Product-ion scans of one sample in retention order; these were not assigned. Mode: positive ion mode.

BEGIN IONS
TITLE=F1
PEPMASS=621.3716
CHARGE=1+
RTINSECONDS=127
621.3727 31
467.3472 10
298.2012 16
185.1759 10
184.1695 100
166.1615 8
84.0813 19
END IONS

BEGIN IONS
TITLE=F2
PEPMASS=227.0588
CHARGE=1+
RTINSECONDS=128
227.0588 52
204.0651 5
203.0586 18
200.9209 10
199.0642 38
187.0275 27
163.9418 5
159.0330 19
151.1131 4
141.0243 16
133.0187 5
125.0973 5
123.0822 17
121.1021 4
120.9822 5
115.0080 12
109.1022 9
102.9717 16
95.0866 5
90.9777 8
84.9602 100
81.0711 5
END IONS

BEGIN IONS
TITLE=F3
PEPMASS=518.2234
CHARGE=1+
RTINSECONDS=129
518.2222 43
456.9577 4
384.1761 4
336.6735 4
321.3705 4
295.0455 4
271.1164 5
261.1201 21
260.1127 100
203.0544 26
159.0302 6
123.1184 24
81.0710 6
END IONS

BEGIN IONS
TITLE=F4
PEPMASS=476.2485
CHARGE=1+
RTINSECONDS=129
476.2491 54
263.1340 4
262.1280 38
244.1177 36
217.1295 12
216.1229 100
187.0617 4
176.0939 4
159.0675 22
143.0357 3
123.1170 40
115.0408 9
102.0930 10
99.0454 3
84.0821 10
81.0712 12
END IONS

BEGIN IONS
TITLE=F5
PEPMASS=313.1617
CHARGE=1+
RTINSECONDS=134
313.1616 13
202.1101 6
185.1251 5
183.0654 5
181.0834 21
149.0596 100
123.1184 4
123.0431 7
105.0350 13
100.0764 11
86.0614 5
END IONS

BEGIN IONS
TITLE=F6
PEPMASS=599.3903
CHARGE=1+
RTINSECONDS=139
599.3904 53
567.6348 5
474.0604 5
385.2751 9
298.2039 7
249.1156 10
216.1236 35
202.1084 5
189.7978 4
184.1715 7
169.0246 5
166.1606 6
149.0234 4
128.1083 5
123.1183 19
102.0917 100
84.0818 10
81.0711 6
76.1026 5
END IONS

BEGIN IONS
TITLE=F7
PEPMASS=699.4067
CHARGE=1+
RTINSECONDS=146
699.4045 82
485.2897 5
407.9403 4
312.3085 4
298.2065 18
285.1859 6
284.1905 23
218.1664 4
217.1292 7
216.1229 95
203.1137 5
202.1072 100
159.0673 18
145.0504 9
133.0510 4
123.1186 31
116.8492 5
99.0452 4
84.0821 18
81.0711 8
END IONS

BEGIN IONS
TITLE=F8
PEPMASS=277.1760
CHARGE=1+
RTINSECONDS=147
254.9142 8
237.1130 6
213.9253 23
202.1094 6
149.0233 100
107.9910 5
99.0908 5
END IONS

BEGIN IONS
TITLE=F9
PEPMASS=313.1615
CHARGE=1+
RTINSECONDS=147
313.1614 28
255.1241 3
195.1022 5
183.0656 9
181.0862 15
149.0597 100
133.0649 33
123.0431 4
105.0339 16
END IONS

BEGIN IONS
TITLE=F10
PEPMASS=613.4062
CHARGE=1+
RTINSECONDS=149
613.4125 68
481.0096 4
385.2736 13
312.2195 7
302.1996 5
269.2610 4
231.1429 4
230.1385 47
202.1100 4
184.1715 5
128.1081 6
123.1183 25
123.1102 4
103.0963 5
102.0918 100
84.0821 21
76.8967 4
END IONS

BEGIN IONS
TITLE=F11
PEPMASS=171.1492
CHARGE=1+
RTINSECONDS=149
171.1520 100
153.0933 6
150.0164 33
149.9429 6
148.9793 81
132.0055 6
130.9683 29
125.9630 16
125.0980 9
122.0212 16
111.0821 11
111.0459 7
109.1029 6
107.9523 10
107.0873 6
97.1029 6
95.0870 6
89.9415 12
89.0726 73
88.9542 12
83.0871 15
83.0509 6
END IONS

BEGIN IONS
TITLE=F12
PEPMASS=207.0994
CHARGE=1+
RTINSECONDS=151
207.0990 38
203.9415 12
191.0708 5
184.9720 16
177.0569 16
165.1158 10
165.0928 4
161.0979 4
149.0983 15
149.0724 11
149.0616 46
147.0823 5
143.9970 46
125.9880 15
121.0665 11
109.0660 6
105.0344 7
102.9717 16
101.0613 13
95.0864 5
93.0714 4
84.9603 100
END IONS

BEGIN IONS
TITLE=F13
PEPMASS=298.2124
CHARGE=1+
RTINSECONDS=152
253.1586 30
252.1908 5
226.1465 6
202.1092 10
201.9764 4
173.0824 5
156.1032 5
155.0720 19
138.0931 26
123.1179 8
123.0428 10
113.0600 100
100.0771 6
81.0709 5
END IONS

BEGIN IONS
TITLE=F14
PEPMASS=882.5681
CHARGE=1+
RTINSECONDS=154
882.5635 46
385.2740 6
298.2059 20
285.1833 7
227.8283 5
216.1230 58
202.1103 26
184.1716 17
177.9332 5
159.0660 5
144.1429 5
123.1184 21
102.0916 100
87.9633 5
84.0822 32
END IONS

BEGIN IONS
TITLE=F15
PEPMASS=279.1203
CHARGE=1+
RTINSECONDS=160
279.1197 100
256.9124 5
228.9160 3
219.0591 3
218.9318 5
211.8489 2
202.1093 4
200.9205 3
191.1069 5
167.1626 2
149.0234 42
135.0818 5
123.1189 12
123.0817 2
102.0933 2
101.0611 11
95.0505 3
90.9779 3
81.0708 3
END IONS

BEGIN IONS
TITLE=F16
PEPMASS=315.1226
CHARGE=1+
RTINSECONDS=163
150.0632 12
149.0597 100
135.0815 3
105.0350 21
102.0928 4
END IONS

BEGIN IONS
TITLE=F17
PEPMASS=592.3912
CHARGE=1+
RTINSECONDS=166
384.0068 6
183.8876 5
177.1139 13
160.7957 6
134.0909 6
133.0876 52
107.0327 5
89.0602 100
87.0451 8
END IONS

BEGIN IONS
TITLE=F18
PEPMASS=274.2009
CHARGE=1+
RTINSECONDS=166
250.9426 23
249.1572 100
232.9278 36
229.9981 19
229.0168 7
211.9863 14
206.9802 5
188.9709 8
158.9289 7
137.0966 4
136.0092 5
117.9987 14
99.9885 21
84.9608 6
END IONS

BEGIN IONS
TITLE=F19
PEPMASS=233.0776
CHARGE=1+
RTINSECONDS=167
233.0776 100
229.0179 32
228.9624 5
211.9865 5
211.9428 8
210.9542 25
210.9360 5
206.9824 28
204.9351 9
201.1007 6
193.9336 9
189.2357 5
189.0451 6
188.9702 10
176.9396 7
169.0919 6
136.0095 8
117.9978 56
99.9874 92
88.0228 9
84.9609 22
76.9724 11
END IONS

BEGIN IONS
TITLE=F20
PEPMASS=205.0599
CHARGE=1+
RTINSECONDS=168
205.0630 100
200.9867 28
189.1123 23
179.0257 4
172.9544 7
165.1156 30
161.0144 17
154.9433 5
149.0245 4
148.0889 13
147.0821 15
139.9832 6
133.0657 5
125.0975 5
124.0880 5
116.0542 6
113.9650 6
107.0618 13
105.0715 5
105.0347 7
97.1024 6
84.9609 7
END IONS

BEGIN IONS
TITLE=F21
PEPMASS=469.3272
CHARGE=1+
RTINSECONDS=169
469.3272 100
370.2483 12
369.2376 46
326.0674 3
202.1092 5
168.1404 11
162.0775 4
123.1169 20
106.9961 2
100.0768 3
END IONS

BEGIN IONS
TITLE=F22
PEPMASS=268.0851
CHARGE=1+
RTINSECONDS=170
264.0883 7
263.0801 51
246.0770 11
245.0694 100
245.0460 5
228.0654 6
227.0586 42
209.0514 7
189.0457 4
171.0349 5
138.0914 33
105.0349 5
END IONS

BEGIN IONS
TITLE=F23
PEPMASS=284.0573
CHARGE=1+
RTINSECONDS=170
279.0556 5
263.0842 7
262.0490 16
261.0418 100
245.0699 12
243.0348 9
239.1499 4
225.0238 9
202.1098 5
197.0799 5
187.0056 10
123.1178 5
89.0608 3
81.0712 3
END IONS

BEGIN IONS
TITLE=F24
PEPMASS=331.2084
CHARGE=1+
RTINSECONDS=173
331.2087 100
308.9022 1
230.1427 1
202.1101 4
165.0900 1
150.0636 2
149.0596 22
145.0510 1
143.0953 1
133.0868 1
123.1185 3
105.0346 1
101.0612 1
81.0709 1
END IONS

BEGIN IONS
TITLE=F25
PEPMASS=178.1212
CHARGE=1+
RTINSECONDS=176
178.1225 100
175.0304 2
174.9873 2
172.9545 3
161.0617 4
147.0439 8
145.0754 11
137.0978 2
136.0701 11
133.0663 2
121.1026 2
120.0542 5
119.0493 50
91.0547 13
88.0229 2
END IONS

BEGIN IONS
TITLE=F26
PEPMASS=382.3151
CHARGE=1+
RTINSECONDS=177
184.1527 11
183.1491 100
157.1439 5
156.1404 48
END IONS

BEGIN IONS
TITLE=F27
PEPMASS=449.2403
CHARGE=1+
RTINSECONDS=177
286.1150 14
285.1120 100
276.1113 20
268.1092 10
267.1013 74
267.0755 4
259.1039 12
258.1011 87
258.0764 5
240.0947 15
138.1297 17
84.9612 7
84.0821 3
END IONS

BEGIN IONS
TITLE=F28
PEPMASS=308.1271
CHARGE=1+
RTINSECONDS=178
291.1326 3
286.1188 5
285.1122 72
276.1168 23
267.1009 48
259.1084 14
258.1009 100
258.0761 6
245.0723 5
240.0939 12
139.1323 3
138.1280 33
106.9263 3
102.9715 5
84.9602 21
84.0818 6
END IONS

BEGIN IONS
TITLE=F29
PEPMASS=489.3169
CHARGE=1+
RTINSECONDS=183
489.3167 51
302.2002 4
184.1710 5
124.0716 3
123.1184 16
102.0917 100
84.0820 3
81.0710 3
END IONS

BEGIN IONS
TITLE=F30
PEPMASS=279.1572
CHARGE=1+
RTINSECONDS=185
279.1610 100
234.9639 4
222.1207 5
221.1152 49
200.9208 5
167.1073 4
160.0103 4
150.0282 4
149.0233 88
135.0816 6
133.0663 7
129.0557 6
105.0719 3
99.0453 6
87.0453 15
81.0711 4
END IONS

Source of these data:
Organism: Homo sapiens
Instrument: Q Exactive
Preparation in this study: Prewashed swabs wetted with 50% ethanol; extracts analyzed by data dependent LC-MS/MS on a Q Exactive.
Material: skin and surface swab
Extract: 50% ethanol swab
Title: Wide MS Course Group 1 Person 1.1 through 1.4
